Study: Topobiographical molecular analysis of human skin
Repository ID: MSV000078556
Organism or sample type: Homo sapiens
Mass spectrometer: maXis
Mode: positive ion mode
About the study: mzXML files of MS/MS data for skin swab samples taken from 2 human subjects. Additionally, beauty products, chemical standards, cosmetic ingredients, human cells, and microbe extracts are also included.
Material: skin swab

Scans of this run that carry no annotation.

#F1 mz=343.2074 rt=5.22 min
strong (>30%): 105.0329 163.0746
medium (5-30%): 91.0491 151.1087 164.0778 179.1076 226.1959 227.1250 293.2141 308.2984

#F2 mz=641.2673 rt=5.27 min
strong (>30%): 105.0705 117.0680 121.0619 133.0874 143.0834 145.1004 159.1208 329.1726 581.2565 639.3293

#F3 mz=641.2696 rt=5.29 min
strong (>30%): 641.2762
medium (5-30%): 105.0685 119.0865 199.1454 260.1737 332.2841 335.2205 341.1763 638.3259 639.3230

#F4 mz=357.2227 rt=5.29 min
strong (>30%): 163.0750
medium (5-30%): 105.0335 127.1064 195.0960 236.0976 281.2121 339.2092 354.1935 355.2044 355.2846

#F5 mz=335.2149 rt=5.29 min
strong (>30%): 335.2182
medium (5-30%): 149.0578 150.0607 207.1206 246.1988 251.1397 302.0897 312.0743 333.1673 333.1996

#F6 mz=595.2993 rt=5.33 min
strong (>30%): 125.1008 227.1258 265.1679 387.2386 411.2504 557.3266 558.3318 559.3447 592.3245 593.3323

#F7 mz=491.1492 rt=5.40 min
strong (>30%): 334.0962
medium (5-30%): 105.0330 149.0590 215.0213 249.0419 335.0978 371.0793 389.0911 475.1043 489.2873

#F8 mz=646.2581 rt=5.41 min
strong (>30%): 149.0592 337.1043
medium (5-30%): 105.0328 150.0626 315.1214 316.1253 332.1472
weak (<5%): 183.1049 331.1794 333.3310

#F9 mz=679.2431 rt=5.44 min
strong (>30%): 337.1028 365.1351
medium (5-30%): 338.1047 366.1378 677.3751
weak (<5%): 145.1005 339.2494 347.1459 367.1395 676.3937

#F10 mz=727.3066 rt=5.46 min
strong (>30%): 727.3160
medium (5-30%): 107.0852 121.0988 129.0667 155.0828 225.1606 285.1842 411.2328 465.3339 725.4212

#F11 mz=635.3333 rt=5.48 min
strong (>30%): 337.1035 365.1349 635.3400
medium (5-30%): 107.0842 163.1085 228.1270 249.1047 319.2211 366.1401 633.3587

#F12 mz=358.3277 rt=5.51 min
strong (>30%): 105.0330 163.0747
medium (5-30%): 151.1111 164.0763 322.3073 323.3139 341.1358 342.2698
weak (<5%): 221.1177 240.1903

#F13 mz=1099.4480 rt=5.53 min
strong (>30%): 1099.4597
medium (5-30%): 117.0680 143.0743 417.2405 418.2428 740.3582 799.3468 979.4167 1095.5182 1097.5101

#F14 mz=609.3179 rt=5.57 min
strong (>30%): 609.3256
medium (5-30%): 125.0586 187.1135 267.1579 337.1063 343.2158 437.2507 445.7769 605.4097 607.3405

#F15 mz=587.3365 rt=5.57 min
strong (>30%): 227.1268 381.2238 397.2214 399.2343 415.2308 551.3204 569.3320
medium (5-30%): 97.1015 243.1605 400.2401

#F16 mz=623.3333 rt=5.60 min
strong (>30%): 623.3370
medium (5-30%): 217.1535 227.1279 337.1069 365.1390 366.1302 398.2358 620.3149 621.3206 621.4081

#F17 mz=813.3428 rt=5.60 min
strong (>30%): 813.3496
medium (5-30%): 141.0718 145.1001 180.0856 209.1292 251.1792 252.1814 485.3279 732.3528 733.3432

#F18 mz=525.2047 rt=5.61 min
strong (>30%): 525.2101
medium (5-30%): 227.1227 235.1059 267.1628 305.0966 325.1688 399.2402 487.3504 523.2639
weak (<5%): 471.3789

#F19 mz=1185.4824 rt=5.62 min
strong (>30%): 1185.4966
medium (5-30%): 245.1302 765.3394 885.3760 945.4133 1005.4293 1006.4272 1065.4508 1125.4894 1181.5431

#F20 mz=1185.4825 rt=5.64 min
strong (>30%): 1185.4977
medium (5-30%): 247.1434 443.2559 766.3350 885.3748 1005.4347 1065.4556 1125.4689 1181.5581 1182.5321

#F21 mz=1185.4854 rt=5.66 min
strong (>30%): 1185.4944
medium (5-30%): 129.0720 193.1001 563.2925 885.3843 945.4103 1065.4567 1125.4764 1181.5278 1182.5493

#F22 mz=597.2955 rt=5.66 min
strong (>30%): 337.2734
medium (5-30%): 295.2047 317.0616 335.0681 337.1087 338.2773 545.3700 561.2787 562.2832 579.2977

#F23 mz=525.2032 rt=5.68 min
strong (>30%): 525.2069
medium (5-30%): 99.0467 119.0844 173.1320 227.1270 473.3669 487.3372 490.3589 505.3424 523.2747

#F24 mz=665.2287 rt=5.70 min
strong (>30%): 337.1035 351.1182
medium (5-30%): 177.0941 338.1048 352.1236 661.3815 661.4260 662.4046 663.3456 663.3957

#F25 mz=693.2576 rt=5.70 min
strong (>30%): 351.1199 365.1356 366.1395
medium (5-30%): 163.1149 166.0923 245.1334 352.1260 367.0920 419.2441 691.3505

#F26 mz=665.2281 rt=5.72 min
strong (>30%): 337.1023 351.1198
medium (5-30%): 301.2157 338.1090 352.1243 353.0699 359.1990 547.2709 567.3582 663.3487

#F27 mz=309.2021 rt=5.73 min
strong (>30%): 193.1216
medium (5-30%): 123.0448 194.1248 291.1931 293.2089
weak (<5%): 247.2060 249.1474 267.1554 275.2027 292.2014

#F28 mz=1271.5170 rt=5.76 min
strong (>30%): 1151.4856 1271.5260
medium (5-30%): 296.2923 1031.4391 1091.4633 1092.4506 1152.4866 1211.5116 1212.5106 1266.5709

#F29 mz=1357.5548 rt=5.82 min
strong (>30%): 1297.5511 1357.5654
medium (5-30%): 937.4191 1117.4805 1118.4868 1177.5076 1237.5228 1239.5303 1298.5483 1353.5968

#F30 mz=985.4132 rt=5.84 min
strong (>30%): 117.0696 145.1031 211.1383 255.1745 363.2331 496.3391 671.4492 685.3176 904.4202 981.4791

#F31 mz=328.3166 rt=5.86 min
strong (>30%): 310.3095 311.3124
medium (5-30%): 149.0555 280.3005 281.3024 285.2774 292.2989
weak (<5%): 125.1320 225.1119 313.1806

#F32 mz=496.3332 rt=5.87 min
strong (>30%): 496.3356
medium (5-30%): 104.1048 124.9986 169.1578 184.0735 241.1496 294.2152 317.1418 461.3282 479.3279

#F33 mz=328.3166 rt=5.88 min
strong (>30%): 310.3087
medium (5-30%): 135.1186 267.2634 280.2976 281.3043 285.2821 286.2771 293.2040 311.3156 313.1793

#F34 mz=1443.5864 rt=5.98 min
strong (>30%): 1383.5819 1384.5750 1443.6027
medium (5-30%): 210.1589 1143.4918 1264.5361 1323.5852 1324.5569 1439.6693 1440.6367

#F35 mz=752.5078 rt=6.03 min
strong (>30%): 752.5137
medium (5-30%): 105.0326 133.0890 184.0721 227.1230 245.0615 364.6944 365.1345 735.4842 736.4881

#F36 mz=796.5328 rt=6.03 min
strong (>30%): 796.5399
medium (5-30%): 121.0646 125.0964 135.1110 163.0697 233.1870 261.2169 507.7786 779.5200 793.4188

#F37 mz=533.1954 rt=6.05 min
strong (>30%): 362.1275
medium (5-30%): 105.0332 163.0750 363.1293 381.0995 399.1112 503.1363 504.1414 521.1486
weak (<5%): 301.1086

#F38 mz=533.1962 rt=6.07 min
strong (>30%): 362.1274
medium (5-30%): 105.0331 163.0748 363.1298 381.0997 399.1103 503.1370
weak (<5%): 364.1248 504.1410 521.1472

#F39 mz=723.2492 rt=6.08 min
strong (>30%): 381.1090 382.1129
medium (5-30%): 383.1115
weak (<5%): 107.0882 125.0948 163.0740 227.1239 378.2391 384.1112 535.3182

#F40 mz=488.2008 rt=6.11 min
strong (>30%): 317.1321 338.0400 457.1753
medium (5-30%): 105.0322 163.0731 257.0674 275.0805 311.2525 314.2731 453.3544

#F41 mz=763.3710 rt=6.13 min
strong (>30%): 421.2316
medium (5-30%): 221.0530 321.1460 365.1354 422.2355 422.2854 423.2329
weak (<5%): 105.0323 193.1276 435.0821

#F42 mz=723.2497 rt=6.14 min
strong (>30%): 381.1084
medium (5-30%): 382.1106 383.1097
weak (<5%): 227.1657 243.1338 366.1353 384.1109 555.7566 673.4819 721.4118

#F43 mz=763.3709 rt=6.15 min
strong (>30%): 421.2318
medium (5-30%): 227.1364 365.1348 422.2373 435.0863 521.3347 609.3587 727.4534 744.4423 745.4384

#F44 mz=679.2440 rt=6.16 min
strong (>30%): 337.1031 365.1349
medium (5-30%): 338.1068 366.1377
weak (<5%): 153.1217 319.1920 335.2239 337.2051 367.1332 367.1803

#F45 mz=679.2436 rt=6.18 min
strong (>30%): 337.1034 365.1352
medium (5-30%): 338.1064 366.1388
weak (<5%): 163.0762 168.1095 333.1979 337.2071 367.1456 677.3706

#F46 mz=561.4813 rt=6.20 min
strong (>30%): 561.4871
medium (5-30%): 261.1076 525.4783 543.4724
weak (<5%): 99.0446 109.1015 145.0977 355.2530 525.3556 559.3308

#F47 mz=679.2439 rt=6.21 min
strong (>30%): 337.1040 365.1350 366.1377
medium (5-30%): 338.1067 367.1404
weak (<5%): 337.2045 338.2110 339.1111 379.2480 677.3806

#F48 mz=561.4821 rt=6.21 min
strong (>30%): 561.4854
medium (5-30%): 559.3361
weak (<5%): 95.0861 119.0827 131.0845 135.0845 135.1178 159.1133 165.0942 189.1586

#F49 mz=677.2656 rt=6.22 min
strong (>30%): 337.1029 365.1349
medium (5-30%): 338.1079 366.1378
weak (<5%): 147.1127 171.0609 657.4448 661.4113 675.3705 675.4070

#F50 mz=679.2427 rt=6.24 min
strong (>30%): 337.1038 365.1354
medium (5-30%): 149.1000 338.1060 366.1381 677.3734
weak (<5%): 141.1153 339.1102 367.1426 453.3222

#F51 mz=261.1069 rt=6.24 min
strong (>30%): 261.1088
medium (5-30%): 119.0841 161.1358 195.1110 206.9804 215.1308 227.1598 245.2247 247.1668 259.1667

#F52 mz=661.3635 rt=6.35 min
strong (>30%): 365.1342 366.1388
medium (5-30%): 124.9979 184.0710 227.1245 245.1336 407.2885 455.3118 659.4252 661.3604

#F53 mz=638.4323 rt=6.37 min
strong (>30%): 184.0721 638.4373
medium (5-30%): 98.9856 125.0001 166.0614 195.1167 200.0977 365.1295 365.1972 453.3426

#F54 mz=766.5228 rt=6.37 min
strong (>30%): 766.5311
medium (5-30%): 227.1260 247.2077 467.3215 525.3449 685.3878 749.5029 751.4609 763.4224 764.4246

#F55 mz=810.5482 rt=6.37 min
strong (>30%): 810.5561
medium (5-30%): 119.0822 189.0494 227.1256 247.2044 263.1421 793.5375
weak (<5%): 125.1009 275.1981 497.2876

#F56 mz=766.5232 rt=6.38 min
strong (>30%): 766.5294
medium (5-30%): 177.1129 749.5037
weak (<5%): 147.0791 247.2062 291.2274 353.2167 507.2816 750.5064 764.4174

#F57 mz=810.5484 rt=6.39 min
strong (>30%): 810.5571
medium (5-30%): 133.0847 135.0790 227.1241 793.5229
weak (<5%): 165.0893 209.1111 243.1202 247.2035 807.4844

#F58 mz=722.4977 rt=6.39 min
strong (>30%): 365.1355 379.1503 722.5044
medium (5-30%): 175.0979 247.2024 291.2284 366.1405 380.1572 705.4802 706.4763

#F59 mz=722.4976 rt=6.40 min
strong (>30%): 722.5051
medium (5-30%): 121.0640 247.2039 365.1349 366.1375 379.1496 380.1534 705.4755 706.4852 719.4421

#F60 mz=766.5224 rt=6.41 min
strong (>30%): 766.5304
medium (5-30%): 129.0722 131.0721 133.0856 161.1308 177.1086 247.2010 423.2711 749.5051 764.4266
